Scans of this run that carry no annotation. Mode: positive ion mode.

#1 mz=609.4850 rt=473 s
ms2 = {355.0695: 100, 281.0526: 36, 221.0850: 33, 356.0715: 27, 279.1733: 22, 311.1993: 18, 267.0067: 17, 297.1811: 14, 401.9868: 14, 357.0730: 13, 222.0821: 12, 400.9831: 11, 261.1623: 10, 251.1799: 10, 356.0566: 10, 267.9995: 9, 237.1659: 9, 157.0937: 8, 266.9896: 7, 183.0764: 7, 141.0663: 7, 231.1010: 6, 592.4455: 6, 159.1190: 6, 73.0476: 6, 326.9640: 6, 249.1731: 5, 265.1604: 5, 251.1442: 5, 559.4108: 5, 277.1566: 5, 268.9982: 5, 105.0717: 5, 231.1773: 5, 415.0443: 5, 310.1873: 5}

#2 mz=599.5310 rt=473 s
ms2 = {582.5393: 100, 282.2785: 40, 283.2837: 37, 583.5603: 29, 321.2408: 25, 583.5288: 25, 543.4835: 24, 67.0526: 20, 263.2325: 18, 584.5791: 13, 337.2687: 12, 82.0738: 12, 318.3132: 12, 283.1686: 11, 342.2997: 11, 546.5236: 11, 483.4216: 11, 120.0783: 10, 264.2688: 9, 109.1036: 8, 147.1171: 8, 527.4774: 8, 163.1420: 8, 245.2211: 8, 161.1358: 8, 185.1320: 8, 415.3630: 8, 525.4849: 8, 265.2420: 7, 516.2180: 7, 277.1605: 7, 93.0735: 7, 265.1545: 7, 300.3010: 7, 219.1160: 6, 265.1280: 6}

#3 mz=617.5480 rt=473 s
ms2 = {578.5153: 100, 599.5093: 83, 534.4379: 74, 533.4062: 62, 339.2938: 59, 600.5112: 55, 354.2818: 49, 584.4455: 48, 145.0896: 44, 117.0751: 42, 335.2567: 38, 277.1664: 37, 99.0768: 34, 600.5715: 34, 577.4363: 33, 579.5247: 30, 82.0718: 29, 310.1977: 28, 95.0839: 25, 221.1585: 25, 286.2531: 25, 431.4444: 25, 566.4201: 25, 253.1539: 24, 135.1213: 24, 200.1116: 24, 150.1296: 23, 261.2289: 23, 337.2772: 23, 543.4869: 22, 211.0993: 21, 176.1591: 21, 321.2351: 21, 157.0985: 20, 209.1526: 19, 328.1896: 19}

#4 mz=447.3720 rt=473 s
ms2 = {165.0910: 100, 429.3723: 52, 181.0843: 39, 135.0769: 38, 139.0794: 21, 169.0957: 16, 191.1078: 15, 430.3753: 15, 276.1995: 12, 322.2082: 12, 303.2372: 11, 401.3472: 10, 412.3531: 10, 193.1141: 9, 177.0931: 8, 416.3542: 8, 224.0677: 8, 137.1007: 7, 189.1228: 7, 191.1484: 7, 119.0884: 7, 339.2640: 7, 343.0277: 7, 401.3855: 7, 127.1497: 7, 253.1258: 7, 206.1370: 6, 409.3054: 6, 414.3552: 6, 433.3685: 6, 179.1063: 6, 139.1184: 5, 163.0739: 5, 431.3863: 5, 69.0685: 5, 151.0697: 5}

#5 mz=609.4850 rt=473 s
ms2 = {355.0712: 100, 279.1750: 31, 356.0779: 31, 266.9974: 30, 221.0886: 29, 281.0491: 28, 357.0704: 18, 591.4413: 15, 277.1561: 14, 282.0437: 14, 311.1980: 13, 356.0640: 13, 181.1008: 12, 297.1816: 10, 73.0505: 10, 261.1634: 10, 415.0294: 10, 222.0883: 9, 268.0026: 9, 139.1086: 8, 560.4113: 8, 592.4493: 8, 400.9817: 7, 253.1485: 7, 251.1471: 7, 209.1333: 7, 329.2077: 7, 309.1793: 6, 81.0716: 6, 249.1653: 6, 157.0977: 6, 416.0258: 5, 223.0759: 5, 237.1706: 5, 593.4548: 5, 237.1280: 5}

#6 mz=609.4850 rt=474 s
ms2 = {355.0699: 100, 356.0681: 43, 267.0006: 30, 221.0844: 30, 281.0522: 23, 357.0670: 21, 279.1758: 20, 223.1446: 14, 400.9749: 14, 267.9990: 14, 311.2025: 13, 297.1841: 12, 237.1636: 11, 221.0986: 11, 251.1734: 11, 282.0459: 10, 577.4308: 10, 277.1655: 10, 591.4493: 10, 269.0021: 10, 559.4133: 8, 223.0772: 8, 173.0988: 8, 542.4042: 8, 73.0462: 7, 329.2127: 7, 326.9622: 6, 415.0418: 6, 239.1710: 6, 261.1623: 6, 165.0866: 6, 251.1453: 5, 148.0715: 5, 280.1655: 5, 593.4738: 5, 197.1443: 5}

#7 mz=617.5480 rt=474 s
ms2 = {599.5099: 100, 289.2404: 98, 600.5035: 90, 257.1638: 52, 261.2227: 49, 339.2873: 49, 506.3988: 43, 543.4714: 42, 405.3368: 42, 309.1745: 41, 600.6693: 37, 503.3681: 35, 95.0839: 32, 377.3074: 31, 533.4064: 31, 317.2357: 29, 578.5132: 27, 109.0982: 27, 568.4213: 27, 145.0988: 26, 243.2126: 25, 199.1304: 24, 525.4623: 24, 527.4603: 23, 151.1494: 22, 337.2841: 22, 419.3554: 21, 201.1655: 20, 533.4592: 20, 281.2434: 19, 173.1333: 19, 263.2336: 19, 323.2180: 19, 519.4116: 19, 153.1297: 18, 309.2190: 18}

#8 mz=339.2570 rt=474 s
ms2 = {93.0687: 100, 301.0816: 75, 123.1152: 69, 299.0456: 68, 89.0575: 61, 293.1271: 46, 237.2194: 41, 299.1465: 39, 269.1200: 38, 97.1041: 29, 247.2375: 28, 282.2303: 28, 107.0847: 25, 149.1344: 25, 150.1329: 25, 283.0468: 25, 285.1799: 25, 135.1225: 24, 265.2463: 24, 300.0972: 24, 240.1000: 23, 277.1519: 23, 109.1016: 21, 121.0900: 21, 95.0845: 20, 240.0415: 20, 324.2198: 18, 181.1029: 18}

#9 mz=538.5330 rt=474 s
ms2 = {202.0856: 100, 281.0447: 61, 283.0522: 60, 282.2793: 58, 328.9655: 47, 160.0746: 44, 282.0541: 36, 266.2898: 30, 499.4260: 25, 283.0372: 22, 442.8071: 21, 486.3059: 20, 299.3064: 20, 332.1314: 19, 201.0660: 18, 254.2599: 16, 284.2968: 15, 417.0413: 15, 147.0645: 14, 521.5054: 14, 153.1236: 13, 343.0209: 13, 419.0311: 13, 254.2430: 12, 284.2796: 12, 236.1571: 12, 243.1742: 12, 485.3158: 12, 262.2563: 11, 327.9614: 11, 284.3071: 11, 407.2172: 11, 416.0352: 11, 148.0766: 10, 343.0029: 10, 497.2886: 10}

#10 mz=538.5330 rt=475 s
ms2 = {202.0803: 100, 283.2848: 63, 74.0502: 63, 202.0973: 53, 160.0789: 41, 282.2789: 41, 497.2693: 39, 219.2033: 38, 281.0562: 37, 284.2953: 37, 282.0586: 31, 283.0443: 30, 282.2958: 25, 535.2732: 25, 379.2611: 24, 327.9658: 22, 523.5275: 21, 149.0639: 19, 273.2653: 17, 341.0159: 16, 418.0415: 16, 343.0137: 16, 281.2850: 15, 103.0066: 15, 203.0846: 15, 416.2199: 15, 221.0891: 14, 417.0446: 14, 520.5031: 13, 132.0869: 13, 111.0892: 12, 283.3019: 11, 416.0428: 11, 521.5132: 11, 265.0275: 10, 267.1722: 10}

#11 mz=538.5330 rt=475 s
ms2 = {202.0881: 100, 282.2809: 96, 160.0767: 46, 281.0600: 30, 282.0555: 24, 283.0591: 24, 429.2547: 19, 219.1103: 15, 281.2881: 15, 299.3045: 14, 416.0348: 14, 281.0425: 14, 201.0618: 14, 524.4152: 13, 485.3224: 11, 284.2977: 10, 272.2636: 10, 520.4922: 10, 346.9504: 9, 203.0877: 8, 417.0458: 8, 254.2829: 7, 416.1066: 7, 89.0574: 7, 73.0469: 7, 497.3649: 7, 510.3734: 7, 285.0484: 7, 272.2513: 6, 108.0876: 6, 342.0152: 6, 418.0278: 6, 485.3026: 6, 137.1022: 6, 188.0724: 6, 326.9712: 6}

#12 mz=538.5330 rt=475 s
ms2 = {202.0842: 100, 282.2774: 91, 281.0490: 46, 203.0780: 41, 160.0776: 30, 283.0571: 28, 328.9631: 18, 282.0440: 16, 299.2987: 15, 417.0216: 15, 147.0643: 15, 366.3761: 14, 219.1085: 14, 417.0451: 13, 327.9689: 12, 281.2996: 12, 284.0146: 12, 283.2790: 11, 148.0709: 9, 521.4984: 9, 520.4888: 9, 285.1494: 8, 171.0649: 8, 202.1205: 8, 249.9855: 8, 467.3094: 8, 217.0838: 7, 225.0480: 7, 407.2913: 7, 485.3135: 7, 520.5192: 7, 474.1542: 7, 282.0612: 6, 284.2856: 6, 309.2674: 6, 497.2949: 6}

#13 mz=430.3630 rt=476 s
ms2 = {165.0910: 100, 205.1233: 18, 164.0837: 15, 166.0943: 14, 219.1386: 11, 163.1123: 11, 137.0957: 9, 191.1064: 9, 149.0947: 7, 401.3415: 7, 233.1528: 5, 177.0907: 5, 175.1155: 4, 411.3597: 4, 136.0894: 4, 275.2012: 3, 303.2321: 3, 247.1684: 3, 201.1200: 2, 203.1495: 2, 206.1282: 2, 95.0888: 2, 121.0678: 2, 220.1457: 2, 189.1310: 1, 109.1018: 1, 159.1168: 1, 243.1727: 1, 164.1109: 1, 187.1493: 1}

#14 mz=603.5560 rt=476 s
ms2 = {349.2368: 100, 224.1282: 75, 350.2345: 41, 362.9496: 39, 291.1670: 29, 495.2746: 29, 209.1165: 27, 248.2523: 27, 419.1922: 23, 563.3575: 23, 277.2133: 22, 109.0979: 21, 135.1231: 20, 127.1160: 20, 266.2555: 20, 542.4095: 17, 588.4308: 17, 169.0987: 17, 249.1475: 16, 273.0938: 15, 270.2037: 14, 525.3775: 14, 93.0717: 14, 352.2258: 14, 257.1479: 12, 559.2913: 11, 257.0970: 10, 291.1177: 10, 293.2014: 10, 348.2649: 10, 350.1356: 10, 149.1337: 10, 563.4484: 10, 584.9603: 10}

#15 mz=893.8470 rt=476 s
ms2 = {613.4788: 100, 599.5007: 52, 95.0872: 34, 615.4920: 29, 601.5001: 28, 351.2598: 27, 277.2207: 23, 669.5456: 20, 301.2451: 18, 491.3772: 17, 779.6050: 17, 241.1929: 17, 769.6106: 17, 81.0693: 17, 614.5007: 17, 291.2622: 16, 557.4399: 15, 133.0976: 14, 529.4253: 14, 876.6857: 14, 277.2071: 14, 876.7156: 14, 261.2203: 12, 149.1341: 12, 631.4877: 12, 600.5064: 11, 876.7487: 10, 351.2459: 10, 875.6765: 10, 616.4612: 10, 211.1512: 10, 598.4899: 9, 385.3584: 9, 507.3557: 9, 707.6260: 9, 877.7363: 9}

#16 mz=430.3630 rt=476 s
ms2 = {165.0907: 100, 205.1223: 19, 164.0835: 17, 163.1124: 11, 166.0943: 10, 175.1125: 7, 191.1055: 7, 149.0973: 7, 137.0956: 6, 177.0911: 5, 136.0875: 5, 219.1383: 5, 402.3420: 3, 411.3657: 3, 303.2290: 3, 233.1530: 3, 387.3216: 3, 189.1277: 3, 121.0629: 3, 289.2246: 2, 401.3387: 2, 206.1236: 2, 192.1080: 2, 164.1138: 2, 217.1554: 2, 220.1485: 2, 331.2762: 2, 186.1031: 2, 177.1262: 2, 139.0746: 2, 173.1283: 2, 187.1141: 2, 289.2095: 2, 161.0970: 2, 203.1393: 1, 359.2942: 1}

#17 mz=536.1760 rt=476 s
ms2 = {281.0514: 100, 282.2779: 28, 282.0517: 22, 415.0392: 20, 284.2887: 17, 283.0451: 16, 497.2724: 9, 503.1114: 9, 416.0500: 6, 149.0413: 5, 416.0336: 5, 326.9933: 4, 521.6306: 4, 341.0187: 4, 207.0293: 4, 499.4106: 4, 520.1464: 4, 326.9576: 3, 520.4922: 3, 327.9579: 3, 418.0438: 3, 495.1393: 3, 257.0369: 3, 266.2883: 3, 209.0172: 3, 489.2932: 3, 497.2497: 3, 498.2624: 3, 521.4377: 3, 67.0548: 2, 147.0619: 2, 260.8933: 2, 415.1999: 2, 282.2551: 2, 272.2525: 2, 237.1310: 2}

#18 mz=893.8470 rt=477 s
ms2 = {613.4829: 100, 599.5049: 44, 277.2135: 43, 351.2253: 26, 875.7239: 17, 877.7524: 17, 615.4968: 16, 779.6279: 15, 520.4324: 13, 614.4772: 11, 386.3546: 11, 614.5018: 11, 515.4023: 11, 233.1926: 10, 786.7281: 10, 877.7188: 10, 171.1031: 9, 343.3033: 9, 413.3231: 9, 523.4506: 9, 540.4458: 9, 780.5986: 9, 517.3893: 9, 278.2036: 9, 779.5985: 8, 595.4709: 8, 235.7370: 8, 318.2491: 8, 333.2457: 7, 173.1320: 7, 557.4363: 7, 263.2317: 7, 429.3380: 7, 499.3760: 7, 237.1907: 7, 534.4343: 7}

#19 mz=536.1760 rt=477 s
ms2 = {281.0478: 100, 282.0523: 25, 282.2828: 19, 341.0073: 12, 418.0361: 11, 299.3089: 10, 282.2671: 9, 415.0141: 8, 147.0661: 7, 207.0371: 7, 415.0399: 7, 497.2811: 7, 281.0964: 7, 283.2829: 6, 363.7830: 6, 417.0397: 6, 413.7845: 6, 283.0507: 5, 282.3532: 5, 326.9679: 5, 155.0879: 5, 342.0223: 5, 498.2897: 4, 342.0024: 4, 327.9783: 4, 221.0793: 3, 495.3737: 3, 210.1313: 3, 254.2501: 3, 502.5042: 3, 343.0107: 3, 228.1375: 3, 299.0588: 3, 223.0500: 3, 279.1765: 3, 536.1821: 3}

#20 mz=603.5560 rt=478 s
ms2 = {349.2332: 100, 603.5612: 36, 562.4448: 27, 224.1211: 21, 209.1179: 20, 247.2458: 20, 353.3058: 18, 563.4178: 14, 495.2498: 13, 564.3655: 11, 321.2398: 10, 269.1508: 10, 123.1155: 9, 145.0554: 9, 563.3312: 9, 585.3790: 8, 249.1366: 8, 465.3552: 8, 357.3303: 7, 393.3185: 7, 227.0663: 7, 264.2696: 7, 294.2856: 7, 263.2339: 6, 340.2960: 6, 350.2479: 6, 574.4122: 6, 197.0973: 6, 171.1105: 6, 149.1321: 6, 265.2557: 5, 567.4120: 5}

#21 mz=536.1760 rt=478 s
ms2 = {281.0513: 100, 282.0499: 49, 328.9652: 24, 283.0503: 23, 221.0839: 22, 281.2951: 19, 341.0149: 18, 326.9714: 16, 360.0368: 16, 417.0266: 16, 415.0320: 15, 416.0407: 12, 228.1401: 12, 497.2648: 10, 223.0613: 10, 282.2823: 10, 282.0691: 10, 208.0375: 9, 265.0255: 9, 324.9969: 9, 73.0448: 8, 266.2821: 8, 418.0551: 8, 408.7797: 7, 497.2914: 7, 225.0435: 6, 341.0338: 6, 209.0213: 6, 222.0877: 6, 198.1003: 5, 299.2983: 5, 73.0524: 5, 318.7898: 5, 520.5088: 5, 284.3026: 5, 282.2956: 5}

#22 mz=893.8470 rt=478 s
ms2 = {613.4780: 100, 371.3072: 48, 599.4998: 39, 616.4581: 30, 595.4833: 29, 878.6049: 29, 416.3542: 28, 614.4826: 23, 878.7140: 21, 277.2217: 20, 95.0858: 19, 614.5059: 18, 876.7284: 18, 134.1080: 17, 875.7161: 16, 720.6075: 16, 84.0891: 14, 779.5946: 14, 794.6734: 13, 598.5095: 13, 159.1201: 12, 599.5239: 12, 311.2382: 12, 385.3525: 12, 499.3791: 12, 632.4898: 11, 660.4542: 11, 805.6226: 11, 93.0715: 11, 283.2276: 11, 278.2166: 10, 357.2978: 10, 99.0782: 10, 615.5018: 10, 598.4700: 10, 423.3626: 10}

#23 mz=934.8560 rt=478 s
ms2 = {637.4777: 100, 653.4745: 74, 638.4822: 57, 654.4601: 26, 639.4910: 23, 654.4929: 19, 640.5013: 16, 889.7078: 13, 379.2449: 12, 514.9026: 12, 319.2261: 8, 622.4737: 7, 481.2539: 7, 516.9597: 7, 101.1339: 6, 928.8425: 6, 747.7004: 6}

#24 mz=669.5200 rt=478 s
ms2 = {430.3291: 100, 215.1007: 90, 368.4002: 75, 621.4608: 69, 628.4916: 65, 631.4515: 56, 355.0704: 54, 613.4897: 52, 650.4893: 48, 631.4320: 46, 159.1198: 42, 311.1936: 42, 155.0662: 41, 390.2050: 41, 255.1759: 36, 399.3126: 32, 629.5046: 32, 411.2774: 30, 642.3428: 29, 145.1022: 29, 258.2252: 28, 296.0907: 28, 237.1240: 25, 650.4656: 24, 365.2188: 23, 393.3486: 23, 525.1315: 23, 611.4664: 23, 629.4333: 23, 651.5663: 23}

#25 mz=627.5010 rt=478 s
ms2 = {311.1666: 100, 293.1562: 73, 265.1569: 49, 295.1675: 43, 577.4027: 33, 335.2513: 29, 609.4345: 25, 309.1911: 24, 266.1282: 21, 213.1273: 20, 317.2058: 18, 145.1037: 18, 182.0981: 17, 262.2666: 17, 267.1615: 17, 376.3224: 16, 69.0742: 15, 201.0927: 15, 213.0944: 14, 225.1653: 14, 349.1900: 13, 627.4977: 13, 295.1474: 13, 256.1762: 13, 588.3976: 13, 275.1414: 12, 161.0626: 12, 171.0759: 12, 163.1360: 11, 247.1483: 11, 266.1712: 10, 278.1672: 10, 595.4329: 10, 348.2501: 10, 211.1210: 9, 207.1159: 9}

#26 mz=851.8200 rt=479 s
ms2 = {595.4684: 100, 201.1652: 33, 191.1733: 24, 431.0865: 23, 753.6074: 20, 819.5930: 18, 837.6801: 17, 373.1085: 14, 849.5729: 13, 455.3297: 13, 577.4670: 12, 833.6642: 12, 515.3771: 11, 821.5519: 11, 596.4823: 11, 257.0407: 11, 653.4152: 11, 173.1319: 11, 430.0838: 10, 521.4300: 10, 357.0719: 10, 73.0432: 10, 467.3776: 10, 519.4229: 10, 159.1162: 9, 411.3621: 9, 834.7400: 9, 476.4359: 9, 247.1502: 8, 275.2029: 8, 199.1451: 8, 450.1866: 8, 97.1012: 8, 355.0786: 8, 405.3246: 8, 457.2032: 8}

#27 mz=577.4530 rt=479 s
ms2 = {537.3551: 100, 279.1743: 60, 559.4219: 59, 293.1483: 47, 541.5270: 46, 187.1456: 45, 81.0707: 36, 560.4155: 36, 295.1736: 31, 167.0905: 30, 541.4113: 30, 238.0784: 27, 356.0697: 27, 256.1306: 25, 188.0758: 19, 199.1472: 17, 233.1303: 16, 250.1285: 16, 282.0388: 16, 540.3787: 16, 359.2434: 16, 313.1866: 15, 357.2514: 15, 463.1124: 15, 484.3666: 15, 402.9799: 14, 451.2529: 14, 173.0638: 14, 523.3697: 13, 236.0821: 13, 323.1992: 12, 539.3914: 12, 171.1102: 12, 119.0829: 12, 169.0952: 12, 145.1034: 11}

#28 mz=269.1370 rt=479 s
ms2 = {253.1924: 100, 243.2029: 80, 97.0661: 65, 254.1572: 58, 213.1640: 43, 187.1548: 39, 212.1582: 37, 189.0882: 30, 227.1818: 30, 238.1731: 30, 173.1346: 28, 254.1706: 24, 107.0777: 23, 127.0528: 23, 209.1155: 23, 169.0984: 21, 230.2454: 21, 199.1152: 19, 229.1580: 19, 242.0844: 19, 161.1353: 19, 188.1458: 19, 225.1645: 18, 208.1206: 16, 211.1120: 16, 231.0414: 16, 251.1825: 16, 201.0428: 15, 243.1763: 15, 176.1130: 14, 185.1277: 13, 209.1396: 12, 239.1531: 12, 254.2013: 12, 95.0886: 12}

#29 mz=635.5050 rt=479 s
ms2 = {279.2441: 100, 201.0451: 48, 119.0843: 45, 386.2430: 42, 617.4592: 39, 619.4701: 38, 249.0731: 34, 295.1730: 34, 585.4402: 34, 249.1634: 34, 296.1657: 33, 514.2969: 28, 487.3634: 28, 91.0508: 27, 309.1862: 27, 147.0825: 26, 145.0709: 26, 253.1613: 26, 195.1111: 25, 289.2067: 25, 295.1588: 25, 557.4360: 23, 231.0797: 23, 330.2178: 23, 507.3920: 23, 155.1063: 22, 99.0829: 21, 277.1534: 21, 312.2033: 21, 587.4052: 21, 81.0747: 20, 209.1215: 19, 239.1097: 19, 449.9455: 19, 567.4227: 19, 82.0806: 19}

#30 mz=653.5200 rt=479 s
ms2 = {254.1208: 100, 623.4344: 75, 317.2098: 68, 614.4603: 67, 613.3530: 53, 615.4619: 53, 271.2344: 46, 282.2693: 46, 613.3785: 45, 614.3996: 41, 374.1278: 39, 377.3320: 38, 361.2068: 37, 580.4434: 36, 279.2303: 33, 634.4481: 32, 531.2022: 30, 125.0969: 30, 226.1694: 29, 568.4420: 29, 612.4409: 29, 375.2629: 28, 228.0999: 26, 399.1573: 26, 378.3736: 25, 460.9710: 25, 615.3643: 25, 635.4869: 25, 319.2112: 24, 536.2175: 22, 533.2319: 21, 613.4510: 21, 624.4693: 21, 279.1617: 20, 314.1027: 20, 542.3760: 20}

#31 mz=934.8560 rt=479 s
ms2 = {637.4943: 100, 637.4670: 84, 653.4748: 70, 638.4819: 65, 639.4987: 52, 654.4741: 51, 639.4723: 27, 301.2014: 17, 319.2357: 17, 638.5139: 15, 319.2184: 13, 640.4960: 11}

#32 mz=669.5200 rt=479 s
ms2 = {309.1863: 100, 653.4768: 52, 611.4736: 45, 227.1835: 43, 552.4821: 39, 133.0823: 37, 171.1278: 37, 557.3971: 27, 613.4740: 27, 312.2070: 25, 141.0657: 24, 337.2877: 23, 652.4675: 21, 294.2166: 20, 610.5852: 19, 268.2633: 18, 281.1257: 18, 632.4621: 17, 257.1049: 17, 609.4318: 17, 667.4992: 17, 275.1298: 16, 501.3663: 16, 515.4251: 16, 650.5721: 16, 290.1630: 15, 293.1899: 15, 356.0802: 13, 608.4612: 13, 622.4394: 13, 337.2720: 13, 83.0465: 13, 288.1926: 13, 630.3632: 13}

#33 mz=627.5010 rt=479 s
ms2 = {293.1517: 100, 265.1588: 47, 311.1646: 36, 267.1722: 25, 195.1210: 21, 295.1701: 18, 309.1823: 16, 105.0686: 16, 577.4548: 15, 566.5486: 15, 277.1592: 15, 577.4304: 13, 294.1475: 13, 266.1611: 13, 265.1147: 12, 135.0828: 12, 627.5058: 11, 129.0683: 10, 121.0686: 10, 225.1276: 9, 209.0935: 9, 251.1469: 8, 337.1285: 8, 169.0984: 6, 583.2285: 6, 159.0785: 6, 241.1313: 6, 460.3528: 6, 612.3309: 6, 291.1927: 6, 296.1765: 6, 585.4929: 6, 327.2002: 6, 157.0944: 6, 92.1246: 6, 611.4612: 6}

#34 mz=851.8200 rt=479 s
ms2 = {595.4686: 100, 578.4751: 49, 736.6041: 41, 438.3427: 38, 595.4387: 34, 521.4236: 32, 301.2061: 28, 268.9995: 27, 271.0907: 22, 140.0645: 21, 189.1660: 21, 341.2383: 21, 295.2410: 20, 356.0744: 20, 511.3843: 19, 493.3895: 19, 436.2011: 17, 597.4698: 16, 682.6105: 16, 137.1330: 16, 372.0909: 16, 706.5653: 16, 835.5078: 16, 253.1994: 15, 199.1470: 15, 304.1945: 14, 577.5015: 14, 594.5048: 14, 816.5242: 14, 342.2983: 14, 383.2749: 14, 342.0067: 13, 451.3727: 13, 740.6046: 13, 343.0122: 12, 497.3656: 12}

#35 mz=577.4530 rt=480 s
ms2 = {293.1469: 100, 560.4218: 59, 265.1206: 42, 215.1391: 40, 293.1596: 37, 145.0684: 25, 281.1932: 25, 355.0674: 23, 253.1633: 23, 409.2864: 23, 340.3198: 22, 264.2494: 20, 263.1453: 20, 175.1158: 19, 189.0922: 19, 252.1777: 19, 405.2760: 18, 237.1577: 16, 559.4131: 16, 299.2038: 16, 180.1361: 15, 227.1348: 15, 258.1193: 15, 183.0864: 14, 460.3628: 13, 311.1534: 13, 195.0739: 13, 227.1871: 12, 237.1285: 12, 283.0383: 12, 145.1042: 12, 155.0800: 12, 197.0517: 12, 531.4111: 12, 105.0686: 11, 256.1439: 11}

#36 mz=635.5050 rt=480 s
ms2 = {221.1369: 100, 309.1808: 100, 277.1528: 96, 617.4604: 86, 209.1366: 67, 225.1757: 66, 135.0667: 47, 585.4401: 46, 617.5822: 43, 145.0582: 42, 235.1452: 42, 513.2366: 42, 568.3102: 42, 263.2452: 36, 620.4127: 35, 586.4437: 34, 604.4482: 34, 279.1794: 33, 603.4539: 31, 131.0492: 29, 531.2728: 28, 159.1100: 27, 339.2877: 26, 121.0617: 25, 558.4147: 25, 225.1646: 24, 159.0852: 24, 585.4189: 23, 557.4407: 23, 211.0738: 22, 263.1678: 22, 310.1898: 22, 311.2349: 22, 353.2688: 22, 241.1518: 21, 143.0891: 21}

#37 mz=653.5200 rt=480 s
ms2 = {614.4692: 100, 636.5859: 90, 317.2086: 66, 319.2188: 55, 613.3926: 55, 623.4233: 53, 376.3085: 52, 415.0256: 49, 373.2704: 45, 292.1744: 44, 340.2951: 42, 97.0997: 42, 377.3073: 41, 254.2926: 40, 634.4774: 40, 283.1665: 36, 592.4882: 36, 252.2809: 34, 265.2564: 34, 619.5303: 34, 121.0987: 34, 149.1349: 33, 532.3427: 33, 461.0374: 32, 476.3154: 32, 619.2592: 32, 309.0939: 30, 351.2503: 29, 609.5590: 29, 190.1319: 27, 575.0251: 27, 614.5166: 27, 636.6270: 27, 204.1160: 27, 195.1678: 26, 284.3009: 26}

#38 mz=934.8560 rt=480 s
ms2 = {637.4738: 100, 653.4663: 79, 638.4846: 52, 639.4749: 23, 637.4423: 23, 639.4996: 14, 654.4846: 10, 319.2185: 10, 597.4985: 10, 153.1147: 9, 640.4979: 9, 547.5085: 9, 603.5453: 8}

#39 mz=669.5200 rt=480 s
ms2 = {415.2412: 100, 626.3641: 80, 550.4634: 68, 155.0719: 67, 386.3791: 67, 629.4965: 52, 301.2941: 51, 394.3196: 46, 537.8304: 45, 309.2129: 41, 157.1673: 35, 627.2648: 35, 652.5074: 33, 315.2323: 31, 371.1697: 30, 599.3430: 29, 629.3665: 29, 312.2064: 27, 497.0976: 27, 627.4508: 27, 151.0807: 26, 73.0287: 25, 219.1136: 25, 245.0822: 24, 348.1371: 24, 461.2131: 24, 312.1479: 23, 313.2132: 23, 427.3440: 22, 265.2546: 21, 597.3903: 20, 652.5714: 20, 667.4935: 20}

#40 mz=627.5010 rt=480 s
ms2 = {293.1526: 100, 265.1643: 51, 295.1614: 28, 311.1597: 27, 265.1520: 27, 317.2056: 22, 283.1753: 21, 311.1695: 16, 265.1147: 16, 161.0595: 15, 247.1124: 13, 121.0627: 12, 254.1656: 12, 294.1633: 11, 237.1581: 11, 195.1385: 10, 597.3690: 10, 285.1848: 10, 251.0970: 10, 171.0783: 9, 194.0933: 9, 373.2295: 9, 579.4351: 8, 207.1100: 8, 223.1178: 8, 266.1580: 8, 157.0990: 8, 213.0950: 8, 227.1061: 8, 588.4852: 8, 195.0702: 7, 255.1745: 7, 577.4114: 7, 266.1784: 7, 145.0980: 7, 153.0708: 6}

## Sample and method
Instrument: Xevo TQ MS
Sample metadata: run type: blank
Dataset: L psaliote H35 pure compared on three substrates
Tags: Hyperparasite fungi
